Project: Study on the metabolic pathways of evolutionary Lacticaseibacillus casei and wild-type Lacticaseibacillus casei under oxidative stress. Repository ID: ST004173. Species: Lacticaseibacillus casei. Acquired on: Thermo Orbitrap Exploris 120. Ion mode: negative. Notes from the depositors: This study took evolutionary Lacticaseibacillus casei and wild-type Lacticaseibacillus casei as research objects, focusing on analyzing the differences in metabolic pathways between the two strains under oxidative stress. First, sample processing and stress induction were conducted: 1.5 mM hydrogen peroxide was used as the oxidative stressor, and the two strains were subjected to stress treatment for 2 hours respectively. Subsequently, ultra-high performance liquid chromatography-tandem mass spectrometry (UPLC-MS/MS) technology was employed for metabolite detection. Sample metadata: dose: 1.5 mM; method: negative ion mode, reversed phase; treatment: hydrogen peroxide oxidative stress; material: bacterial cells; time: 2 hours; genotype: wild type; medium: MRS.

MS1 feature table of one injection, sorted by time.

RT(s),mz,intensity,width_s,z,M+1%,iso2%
39,328.035,1.6e6,3,-,-,-
39,432.103,1.5e6,2,-,-,-
39,603.144,1.5e6,3,-,-,-
39,549.167,1.4e6,3,-,-,-
39,243.039,1.4e6,3,-,-,-
39,326.989,1.3e6,4,-,-,-
39,268.983,1.3e6,3,-,-,-
39,315.094,1.1e6,3,-,-,-
39,266.968,1.1e6,2,-,-,-
39,182.997,9.9e5,3,-,-,-
39,803.175,9.7e5,1,-,-,-
39,274.850,9.1e5,2,-,-,-
39,366.109,8.1e5,3,-,-,-
39,125.024,7.5e5,5,-,-,-
39,190.072,7.1e5,3,-,-,-
39,289.033,7.0e5,2,-,-,-
39,345.070,6.7e5,2,-,-,-
40,233.007,3.2e6,2,-,-,-
40,397.079,3.0e6,3,-,-,-
40,217.083,2.2e6,2,-,-,-
40,118.999,2.2e6,3,-,-,-
40,781.201,2.0e6,2,-,-,-
40,733.016,1.8e6,2,-,-,-
40,450.838,1.5e6,2,-,-,-
40,253.014,1.4e6,2,-,-,-
40,575.018,1.3e6,2,-,-,-
40,499.988,1.2e6,2,-,-,-
40,162.049,1.1e6,10,-,-,-
40,437.025,1.1e6,1,-,-,-
40,159.030,9.6e5,5,-,-,-
40,247.058,9.3e5,3,-,-,-
40,365.050,8.6e5,2,-,-,-
40,145.062,8.1e5,1,-,-,-
40,283.024,7.1e5,3,-,-,-
40,701.121,6.5e5,3,-,-,-
40,272.849,5.9e5,2,-,-,-
40,175.025,5.8e5,4,-,-,-
40,300.040,3.3e6,4,-,-,-
40,290.099,2.8e6,3,-,-,-
40,213.017,2.8e6,4,-,-,-
40,138.971,2.7e6,3,-,-,-
40,247.094,2.6e6,2,-,-,-
40,341.109,2.5e6,3,-,-,-
40,309.064,2.5e6,2,-,-,-
40,754.999,2.4e6,2,-,-,-
40,672.995,2.3e6,2,-,-,-
40,375.115,1.9e6,4,-,-,-
40,323.079,1.9e6,3,-,-,-
40,291.012,1.8e6,3,-,-,-
40,507.157,1.7e6,3,-,-,-
40,259.808,1.5e6,1,-,-,-
40,506.046,1.5e6,1,-,-,-
40,608.836,1.5e6,4,-,-,-
40,265.014,1.3e6,3,-,-,-
40,770.972,1.2e6,1,-,-,-
40,250.973,1.1e6,3,-,-,-
40,257.811,1.1e6,1,-,-,-
40,852.976,1.1e6,2,-,-,-
40,359.050,8.4e5,2,-,-,-
40,352.861,8.4e5,3,-,-,-
40,728.795,7.5e5,1,-,-,-
40,197.022,7.3e5,3,-,-,-
40,379.068,5.9e5,2,-,-,-
40,521.174,5.7e5,4,-,-,-
40,120.038,5.4e5,10,-,-,-
40,315.010,5.0e5,2,-,-,-
40,367.069,3.4e6,3,-,-,-
40,381.084,3.3e6,3,-,-,-
40,337.058,2.9e6,2,-,-,-
40,532.842,2.3e6,2,-,-,-
40,270.029,2.3e6,2,-,-,-
40,133.014,2.2e6,3,-,-,-
40,159.965,1.8e6,2,-,-,-
40,548.816,1.7e6,2,-,-,-
40,99.009,1.6e6,6,-,-,-
40,351.073,1.5e6,3,-,-,-
40,122.976,1.4e6,3,-,-,-
40,646.792,1.3e6,2,-,-,-
40,318.060,1.1e6,2,-,-,-
40,497.045,1.1e6,2,-,-,-
40,231.028,1.0e6,5,-,-,-
40,296.895,9.6e5,3,-,-,-
40,114.028,9.2e5,3,-,-,-
40,140.986,8.9e5,3,-,-,-
40,317.110,8.9e5,3,-,-,-
40,196.976,8.8e5,2,-,-,-
40,315.060,8.4e5,1,-,-,-
40,440.062,8.3e5,2,-,-,-
40,395.063,8.2e5,2,-,-,-
40,330.070,7.6e5,2,-,-,-
40,523.096,6.3e5,1,-,-,-
40,196.933,5.5e5,2,-,-,-
40,155.002,5.3e5,2,-,-,-
40,197.808,3.1e6,2,-,-,-
40,321.063,1.3e6,1,-,-,-
40,334.992,8.9e5,2,-,-,-
40,285.000,6.3e5,1,-,-,-
40,267.029,6.0e5,2,-,-,-
41,195.811,2.0e6,1,-,-,-
41,72.993,1.5e6,2,-,-,-
41,275.089,1.4e6,3,-,-,-
41,199.805,1.4e6,1,-,-,-
41,224.024,1.0e6,2,-,-,-
41,170.902,8.0e5,1,-,-,-
41,94.925,7.3e5,1,-,-,-
41,232.094,5.6e5,1,-,-,-
41,269.045,5.5e5,1,-,-,-
41,154.928,3.1e6,2,-,-,-
41,354.107,3.0e6,1,-,-,-
41,413.109,2.9e6,2,-,-,-
41,174.077,2.9e6,2,-,-,-
41,315.131,2.8e6,2,-,-,-
41,285.083,2.5e6,1,-,-,-
41,256.130,2.4e6,2,-,-,-
41,247.022,2.3e6,2,-,-,-
41,314.896,2.3e6,2,-,-,-
41,363.072,2.0e6,1,-,-,-
41,293.069,1.6e6,1,-,-,-
41,261.073,1.6e6,5,-,-,-
41,511.085,1.2e6,1,-,-,-
41,470.059,1.1e6,2,-,-,-
41,337.094,1.0e6,1,-,-,-
41,415.125,9.8e5,1,-,-,-
41,156.925,8.9e5,2,-,-,-
41,336.877,8.3e5,1,-,-,-
41,92.928,8.2e5,2,-,-,-
41,329.109,7.1e5,3,-,-,-
41,162.839,6.6e5,1,-,-,-
41,274.887,6.5e5,1,-,-,-
41,336.050,6.5e5,3,-,-,-
41,151.025,5.7e5,2,-,-,-
41,348.104,4.9e5,2,-,-,-
41,163.025,3.2e6,5,-,-,-
41,202.996,3.1e6,1,-,-,-
41,265.094,2.5e6,2,-,-,-
41,189.004,1.4e6,4,-,-,-
41,264.072,1.2e6,2,-,-,-
41,350.050,1.1e6,1,-,-,-
41,306.050,1.0e6,2,-,-,-
41,371.099,1.0e6,1,-,-,-
41,159.041,8.7e5,2,-,-,-
41,215.104,8.7e5,1,-,-,-
41,272.054,8.5e5,2,-,-,-
41,347.121,7.7e5,3,-,-,-
41,262.057,6.3e5,3,-,-,-
41,179.067,5.9e5,1,-,-,-
41,188.020,4.8e5,1,-,-,-
41,405.127,4.5e5,2,-,-,-
41,102.028,4.4e5,10,-,-,-
41,252.072,2.3e6,2,-,-,-
41,314.076,1.6e6,1,-,-,-
41,471.114,1.5e6,1,-,-,-
41,318.094,1.4e6,2,-,-,-
41,334.125,9.6e5,4,-,-,-
41,526.119,9.1e5,1,-,-,-
41,267.146,7.6e5,1,-,-,-
41,326.039,7.1e5,2,-,-,-
41,299.029,6.3e5,1,-,-,-
41,214.083,5.5e5,2,-,-,-
41,239.034,5.3e5,2,-,-,-
41,502.108,4.3e5,1,-,-,-
42,373.136,2.1e6,2,-,-,-
42,246.110,2.0e6,2,-,-,-
42,273.121,1.9e6,2,-,-,-
42,304.115,1.6e6,2,-,-,-
42,201.052,1.6e6,2,-,-,-
42,209.067,1.5e6,4,-,-,-
42,316.115,1.3e6,2,-,-,-
42,436.157,1.1e6,2,-,-,-
42,276.120,9.8e5,2,-,-,-
42,432.174,8.6e5,2,-,-,-
42,558.143,7.2e5,2,-,-,-
42,303.131,7.2e5,2,-,-,-
42,459.113,6.2e5,2,-,-,-
42,469.135,5.6e5,1,-,-,-
42,313.152,4.4e5,3,-,-,-
42,330.142,4.3e5,2,-,-,-
42,244.167,4.2e5,1,-,-,-
42,361.136,2.8e6,2,-,-,-
42,389.132,2.6e6,2,-,-,-
42,331.126,2.0e6,2,-,-,-
42,317.147,1.9e6,3,-,-,-
42,280.104,1.8e6,2,-,-,-
42,288.120,1.8e6,2,-,-,-
42,314.101,1.7e6,2,-,-,-
42,362.120,1.4e6,2,-,-,-
42,332.110,1.4e6,2,-,-,-
42,228.063,1.2e6,2,-,-,-
42,307.115,1.2e6,2,-,-,-
42,282.083,1.2e6,3,-,-,-
42,203.104,9.4e5,2,-,-,-
42,351.105,8.9e5,3,-,-,-
42,391.147,8.4e5,2,-,-,-
42,290.136,7.3e5,2,-,-,-
42,230.115,7.3e5,2,-,-,-
42,378.152,7.2e5,2,-,-,-
42,370.173,6.9e5,2,-,-,-
42,460.027,6.7e5,2,-,-,-
42,269.018,6.3e5,2,-,-,-
42,702.307,6.3e5,1,-,-,-
42,316.098,5.9e5,2,-,-,-
42,476.164,5.4e5,2,-,-,-
42,397.114,5.1e5,3,-,-,-
42,530.222,5.1e5,2,-,-,-
42,542.147,5.0e5,3,-,-,-
42,298.070,4.7e5,2,-,-,-
42,184.073,4.7e5,2,-,-,-
42,262.093,3.1e6,2,-,-,-
42,171.041,3.1e6,2,-,-,-
42,217.083,3.0e6,2,-,-,-
42,460.169,2.9e6,2,1,16,-
42,173.057,2.4e6,2,-,-,-
42,243.099,2.3e6,2,-,-,-
42,386.168,1.9e6,2,-,-,-
42,444.174,1.9e6,2,-,-,-
42,134.047,1.9e6,2,-,-,-
42,190.036,1.9e6,2,-,-,-
42,144.030,1.9e6,3,-,-,-
42,284.136,1.8e6,2,-,-,-
42,520.172,1.8e6,2,-,-,-
42,558.217,1.6e6,2,-,-,-
42,147.030,1.6e6,3,-,-,-
42,171.078,1.5e6,2,-,-,-
42,255.072,1.4e6,4,-,-,-
42,430.158,1.4e6,2,-,-,-
42,371.157,1.4e6,2,-,-,-
42,443.190,1.4e6,2,-,-,-
42,402.163,1.3e6,2,-,-,-
42,272.089,1.2e6,2,-,-,-
42,515.211,1.2e6,2,-,-,-
42,345.141,1.1e6,2,-,-,-
42,318.131,1.1e6,2,-,-,-
42,217.119,1.1e6,1,-,-,-
42,287.136,1.1e6,1,-,-,-
42,517.190,1.1e6,2,-,-,-
42,185.093,1.1e6,2,-,-,-
42,339.096,1.0e6,2,-,-,-
42,513.124,1.0e6,2,-,-,-
42,519.206,1.0e6,2,-,-,-
42,187.072,9.7e5,2,-,-,-
42,448.169,9.2e5,1,-,-,-
42,433.158,8.6e5,1,-,-,-
42,542.258,8.4e5,2,-,-,-
42,556.237,8.2e5,2,-,-,-
42,332.146,7.9e5,2,-,-,-
42,393.152,7.9e5,2,-,-,-
42,375.152,7.9e5,1,-,-,-
42,374.168,7.8e5,2,-,-,-
42,381.115,7.4e5,2,-,-,-
42,491.163,7.2e5,1,-,-,-
42,618.238,7.1e5,1,-,-,-
42,229.047,6.9e5,2,-,-,-
42,490.179,6.8e5,1,-,-,-
42,446.153,6.8e5,4,-,-,-
42,540.243,6.7e5,2,-,-,-
42,183.007,6.4e5,2,-,-,-
42,268.142,6.4e5,1,-,-,-
42,531.205,6.1e5,2,-,-,-
42,340.055,6.0e5,3,-,-,-
42,403.147,5.8e5,1,-,-,-
42,618.147,5.6e5,2,-,-,-
42,201.088,5.6e5,1,-,-,-
42,258.110,5.5e5,2,-,-,-
42,343.126,5.5e5,1,-,-,-
42,232.046,5.4e5,2,-,-,-
42,413.180,5.3e5,2,-,-,-
42,226.083,5.3e5,2,-,-,-
42,395.131,5.2e5,3,-,-,-
42,347.040,5.2e5,2,-,-,-
42,373.209,5.2e5,1,-,-,-
42,614.243,5.0e5,2,-,-,-
42,533.185,4.9e5,2,-,-,-
42,352.082,4.7e5,2,-,-,-
42,489.196,4.5e5,2,-,-,-
42,765.390,4.4e5,1,-,-,-
42,384.152,4.3e5,1,-,-,-
42,330.061,4.2e5,3,-,-,-
42,272.125,4.1e5,2,-,-,-
43,305.018,3.4e6,3,-,-,-
43,102.020,3.0e6,2,-,-,-
43,256.094,2.7e6,2,-,-,-
43,428.178,2.1e6,2,1,18,-
43,260.125,1.9e6,2,-,-,-
43,115.004,1.9e6,3,-,-,-
43,116.072,1.9e6,2,-,-,-
43,188.093,1.8e6,2,-,-,-
43,341.147,1.8e6,1,-,-,-
43,197.013,1.6e6,2,-,-,-
43,160.025,1.6e6,3,-,-,-
43,341.120,1.6e6,2,-,-,-
43,359.157,1.6e6,2,-,-,-
43,173.093,1.5e6,2,-,-,-
43,299.136,1.5e6,2,-,-,-
43,687.258,1.4e6,2,-,-,-
43,458.188,1.2e6,2,-,-,-
43,229.083,1.2e6,2,-,-,-
43,299.099,1.1e6,2,-,-,-
43,329.147,1.0e6,2,-,-,-
43,351.141,1.0e6,2,-,-,-
43,301.152,9.2e5,2,-,-,-
43,192.034,8.9e5,2,-,-,-
43,474.184,8.8e5,2,-,-,-
43,244.130,8.8e5,2,-,-,-
43,242.115,8.7e5,2,-,-,-
43,187.109,8.6e5,2,-,-,-
43,251.077,8.3e5,2,-,-,-
43,439.124,8.0e5,1,-,-,-
43,313.044,7.8e5,3,-,-,-
43,484.216,7.6e5,2,-,-,-
43,670.204,6.8e5,2,-,-,-
43,245.078,6.8e5,3,-,-,-
43,324.094,6.7e5,2,-,-,-
43,356.158,6.6e5,3,-,-,-
43,325.089,6.1e5,2,-,-,-
43,204.051,6.0e5,4,-,-,-
43,126.020,5.9e5,2,-,-,-
43,412.183,5.7e5,2,-,-,-
43,150.042,5.7e5,1,-,-,-
43,379.136,5.5e5,2,-,-,-
43,445.205,5.5e5,2,-,-,-
43,201.027,5.3e5,2,-,-,-
43,799.323,4.8e5,1,-,-,-
43,521.211,4.7e5,2,-,-,-
43,686.276,4.3e5,2,-,-,-
43,112.986,2.9e6,1,-,-,-
43,91.004,1.1e6,6,-,-,-
43,116.035,1.0e6,5,-,-,-
43,600.226,7.5e5,1,-,-,-
43,499.215,6.8e5,2,-,-,-
43,349.125,6.8e5,2,-,-,-
43,292.105,5.3e5,3,-,-,-
43,629.254,4.5e5,2,-,-,-
43,228.099,4.4e5,2,-,-,-
43,469.278,4.2e5,1,-,-,-
43,242.052,2.8e6,6,-,-,-
43,160.062,1.9e6,3,-,-,-
43,488.200,7.3e5,3,-,-,-
43,163.061,7.3e5,2,-,-,-
43,266.088,6.3e5,4,-,-,-
43,398.085,5.1e5,2,-,-,-
43,575.232,4.8e5,3,-,-,-
43,275.071,4.4e5,3,-,-,-
43,131.046,6.0e5,5,-,-,-
43,181.947,4.2e5,4,-,-,-
44,302.101,1.1e6,4,-,-,-
44,96.956,8.7e5,1,-,-,-
44,102.957,8.0e5,4,-,-,-
44,128.960,6.8e5,2,-,-,-
44,540.171,4.8e5,2,-,-,-
44,343.162,4.5e5,3,-,-,-
44,179.066,4.2e5,2,-,-,-
44,290.088,2.7e6,3,1,11,-
44,164.957,2.5e6,3,-,-,-
44,232.902,7.6e5,2,-,-,-
44,711.220,5.8e5,3,-,-,-
44,251.989,5.1e5,2,-,-,-
44,381.085,4.7e5,2,-,-,-
44,345.020,8.2e5,2,-,-,-
44,283.034,7.7e5,3,-,-,-
44,266.005,7.6e5,3,-,-,-
44,352.853,7.4e5,3,-,-,-
44,206.049,6.6e5,2,-,-,-
44,180.931,6.4e5,3,-,-,-
44,298.114,6.3e5,3,-,-,-
44,326.109,5.7e5,4,-,-,-
44,412.966,5.4e5,3,-,-,-
44,284.099,5.3e5,5,-,-,-
44,366.992,4.7e5,2,-,-,-
44,252.964,4.6e5,3,-,-,-
44,284.916,4.5e5,2,-,-,-
44,179.046,4.4e5,3,-,-,-
45,164.948,3.4e6,5,-,-,-
45,216.928,2.6e6,3,-,-,-
45,336.878,1.6e6,2,-,-,-
45,396.993,1.3e6,3,-,-,-
45,279.038,1.1e6,4,-,-,-
45,314.906,1.1e6,3,-,-,-
45,173.104,1.0e6,5,-,-,-
45,330.870,1.0e6,3,-,-,-
45,238.900,9.2e5,3,-,-,-
45,186.929,6.7e5,3,-,-,-
45,388.054,6.0e5,3,-,-,-
45,164.039,5.9e5,3,-,-,-
45,251.980,5.0e5,3,-,-,-
45,284.990,4.2e5,4,-,-,-
45,270.029,1.6e6,3,-,-,-
45,265.995,1.2e6,3,-,-,-
45,238.892,1.1e6,4,-,-,-
45,96.974,7.4e5,3,-,-,-
45,96.966,7.1e5,3,-,-,-
45,214.049,5.1e5,3,-,-,-
45,344.102,4.8e5,3,-,-,-
45,614.999,4.5e5,3,-,-,-
45,96.954,9.2e5,1,-,-,-
45,244.023,8.9e5,3,-,-,-
45,198.908,7.2e5,3,-,-,-
45,302.136,4.3e5,3,-,-,-
45,314.896,3.4e6,3,-,-,-
45,232.893,3.0e6,3,-,-,-
45,278.036,2.9e6,4,-,-,-
